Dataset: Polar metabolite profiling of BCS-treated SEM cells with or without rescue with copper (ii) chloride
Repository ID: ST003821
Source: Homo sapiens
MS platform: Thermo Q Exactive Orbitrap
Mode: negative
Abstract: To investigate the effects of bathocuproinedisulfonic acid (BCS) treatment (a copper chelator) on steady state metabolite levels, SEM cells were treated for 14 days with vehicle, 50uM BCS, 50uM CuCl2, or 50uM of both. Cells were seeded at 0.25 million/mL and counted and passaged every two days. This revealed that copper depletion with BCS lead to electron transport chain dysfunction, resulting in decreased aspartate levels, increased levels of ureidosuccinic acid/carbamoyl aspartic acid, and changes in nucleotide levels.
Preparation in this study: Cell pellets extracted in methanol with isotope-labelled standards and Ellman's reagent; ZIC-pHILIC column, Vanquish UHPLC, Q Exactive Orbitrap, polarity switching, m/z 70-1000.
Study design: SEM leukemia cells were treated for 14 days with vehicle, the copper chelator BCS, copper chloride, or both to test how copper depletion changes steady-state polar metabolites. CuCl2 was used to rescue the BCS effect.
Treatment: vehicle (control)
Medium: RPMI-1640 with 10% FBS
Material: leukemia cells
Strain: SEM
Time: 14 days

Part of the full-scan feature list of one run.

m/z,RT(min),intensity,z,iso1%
246.023,6.86,7.8e5,-,-
385.979,6.86,2.3e5,-,-
271.035,6.86,1.7e5,-,-
372.994,6.86,1.2e5,-,-
183.103,6.86,1.1e5,-,-
625.065,6.86,1.1e5,-,-
198.986,6.86,1.0e5,-,-
220.008,6.88,2.5e5,-,-
319.003,6.89,1.1e6,-,-
80.780,6.89,9.0e5,-,-
568.983,6.89,3.2e5,-,-
715.016,6.89,3.0e5,-,-
770.962,6.89,2.9e5,-,-
349.014,6.89,2.4e5,-,-
290.013,6.89,2.1e5,-,-
219.016,6.89,1.8e5,-,-
90.750,6.89,1.7e5,-,-
244.007,6.89,1.3e5,-,-
187.098,6.89,1.3e5,-,-
218.028,6.89,1.2e5,-,-
143.035,6.89,1.2e5,-,-
130.993,6.89,9.9e4,-,-
81.002,6.89,9.9e4,-,-
159.103,6.89,9.5e4,-,-
394.746,6.89,9.4e4,-,-
316.040,6.91,7.6e5,-,-
154.981,6.91,3.8e5,-,-
699.022,6.91,3.5e5,-,-
274.005,6.91,2.8e5,-,-
247.011,6.91,2.7e5,-,-
248.002,6.91,2.6e5,-,-
156.001,6.91,2.0e5,-,-
188.026,6.91,1.8e5,-,-
288.034,6.91,1.7e5,-,-
154.996,6.91,1.6e5,-,-
117.034,6.91,1.5e5,-,-
353.017,6.91,1.3e5,-,-
393.982,6.91,1.0e5,-,-
275.001,6.94,4.4e5,-,-
122.001,6.94,2.3e5,-,-
362.963,6.94,2.2e5,-,-
395.179,6.94,2.0e5,-,-
249.010,6.94,2.0e5,-,-
275.136,6.94,1.9e5,-,-
170.020,6.94,1.8e5,-,-
213.982,6.94,1.6e5,-,-
771.965,6.94,9.5e4,-,-
144.111,6.96,2.0e5,-,-
396.039,6.96,1.9e5,-,-
159.015,6.96,1.8e5,-,-
764.954,6.96,1.7e5,-,-
424.968,6.96,1.4e5,-,-
118.041,6.96,1.4e5,-,-
577.042,6.96,1.0e5,-,-
518.947,6.98,1.2e5,-,-
261.010,6.99,7.1e5,-,-
749.985,6.99,3.2e5,-,-
173.001,6.99,2.5e5,-,-
229.035,6.99,2.5e5,-,-
230.986,6.99,2.2e5,-,-
802.933,6.99,2.0e5,-,-
95.014,6.99,1.4e5,-,-
177.092,6.99,1.3e5,-,-
433.925,6.99,1.1e5,-,-
320.007,7.01,1.7e5,-,-
311.995,7.01,1.2e5,-,-
384.975,7.01,1.0e6,-,-
721.003,7.01,2.3e5,-,-
274.888,7.01,1.4e5,-,-
180.989,7.01,1.2e5,-,-
136.040,7.01,1.1e5,-,-
96.009,7.01,9.5e4,-,-
121.029,7.04,1.7e6,-,-
201.026,7.04,5.4e5,-,-
395.173,7.04,1.9e5,-,-
558.993,7.04,1.8e5,-,-
363.177,7.04,1.8e5,-,-
400.948,7.04,1.7e5,-,-
213.186,7.04,1.3e5,-,-
157.051,7.04,1.2e5,-,-
173.082,7.04,1.1e5,-,-
143.035,7.04,1.1e5,-,-
366.970,7.04,9.9e4,-,-
198.954,7.04,9.8e4,-,-
356.999,7.06,2.3e5,-,-
574.082,7.06,2.1e5,-,-
372.972,7.06,1.8e5,-,-
700.024,7.06,1.7e5,-,-
185.112,7.06,1.2e5,-,-
444.982,7.06,1.2e5,-,-
354.961,7.06,1.0e5,-,-
640.986,7.06,9.8e4,-,-
110.024,7.06,9.6e4,-,-
527.024,7.09,3.8e5,-,-
182.989,7.09,3.1e5,-,-
166.015,7.09,1.9e5,-,-
274.895,7.09,1.5e5,-,-
174.992,7.09,1.3e5,-,-
132.982,7.09,1.3e5,-,-
369.008,7.11,4.5e5,-,-
511.030,7.11,7.9e5,1,22
386.973,7.11,5.3e5,-,-
173.069,7.11,3.4e5,-,-
560.990,7.11,2.6e5,-,-
154.996,7.11,2.1e5,-,-
539.009,7.13,1.5e6,-,-
555.021,7.13,4.5e5,1,28
605.036,7.14,1.1e6,1,27
173.001,7.14,8.3e5,-,-
392.008,7.14,6.8e5,-,-
750.979,7.14,6.0e5,1,46
303.053,7.14,4.9e5,-,-
262.065,7.14,3.3e5,-,-
754.974,7.14,3.1e5,-,-
378.988,7.14,2.9e5,-,-
229.959,7.14,2.7e5,-,-
201.113,7.14,2.5e5,-,-
147.049,7.14,2.4e5,-,-
290.059,7.14,1.4e5,-,-
81.001,7.14,1.4e5,-,-
267.051,7.14,1.4e5,-,-
389.014,7.14,1.3e5,-,-
627.021,7.14,1.2e5,-,-
408.982,7.14,1.2e5,-,-
424.975,7.14,1.1e5,-,-
300.042,7.14,1.0e5,-,-
453.007,7.14,1.0e5,-,-
364.795,7.16,3.0e5,-,-
274.062,7.16,1.3e5,-,-
159.011,7.16,1.5e6,-,-
117.019,7.16,1.5e6,-,-
203.037,7.16,1.5e6,-,-
752.977,7.16,9.7e5,-,-
434.128,7.16,4.5e5,-,-
161.046,7.16,4.5e5,-,-
207.051,7.16,4.4e5,-,-
337.022,7.16,4.3e5,-,-
91.249,7.16,3.9e5,-,-
158.014,7.16,3.6e5,-,-
202.041,7.16,3.6e5,-,-
291.053,7.16,3.6e5,-,-
516.995,7.16,3.5e5,-,-
540.010,7.16,3.4e5,-,-
359.987,7.16,3.3e5,-,-
243.051,7.16,3.2e5,-,-
303.072,7.16,3.0e5,-,-
120.038,7.16,2.8e5,-,-
397.059,7.16,2.6e5,-,-
361.629,7.16,2.4e5,-,-
114.020,7.16,2.3e5,-,-
108.003,7.16,2.2e5,-,-
185.046,7.16,2.0e5,-,-
345.047,7.16,1.9e5,-,-
630.020,7.16,1.8e5,-,-
493.019,7.16,1.7e5,-,-
642.985,7.16,1.4e5,-,-
444.972,7.16,1.1e5,-,-
242.067,7.16,1.0e5,-,-
328.015,7.16,1.0e5,-,-
345.064,7.16,9.7e4,-,-
293.051,7.18,1.5e6,-,-
291.036,7.18,6.8e5,-,-
525.008,7.18,5.4e5,1,28
257.011,7.18,4.7e5,-,-
247.027,7.18,4.7e5,-,-
331.068,7.18,4.2e5,-,-
376.984,7.18,3.0e5,-,-
368.986,7.18,2.7e5,-,-
595.975,7.18,2.5e5,-,-
297.026,7.18,2.4e5,-,-
345.027,7.18,1.2e5,-,-
302.057,7.18,9.5e4,-,-
317.052,7.19,1.7e6,1,19
329.052,7.19,1.7e6,1,10
415.052,7.19,1.7e6,1,17
275.041,7.19,1.7e6,-,-
201.041,7.19,1.4e6,-,-
205.035,7.19,1.1e6,-,-
277.057,7.19,1.1e6,-,-
359.062,7.19,1.0e6,1,24
247.046,7.19,9.5e5,1,15
287.041,7.19,9.5e5,1,15
289.056,7.19,8.7e5,-,-
199.025,7.19,8.0e5,-,-
381.970,7.19,7.5e5,1,11
527.007,7.19,7.4e5,1,23
189.041,7.19,6.7e5,-,-
275.058,7.19,6.7e5,-,-
273.062,7.19,6.3e5,-,-
171.030,7.19,6.1e5,-,-
213.041,7.19,6.1e5,-,-
292.011,7.19,5.9e5,-,-
288.975,7.19,5.4e5,-,-
71.014,7.19,5.3e5,-,-
732.989,7.19,5.0e5,-,-
247.063,7.19,4.9e5,-,-
122.007,7.19,4.8e5,-,-
317.032,7.19,4.6e5,-,-
782.951,7.19,4.4e5,-,-
271.046,7.19,4.2e5,-,-
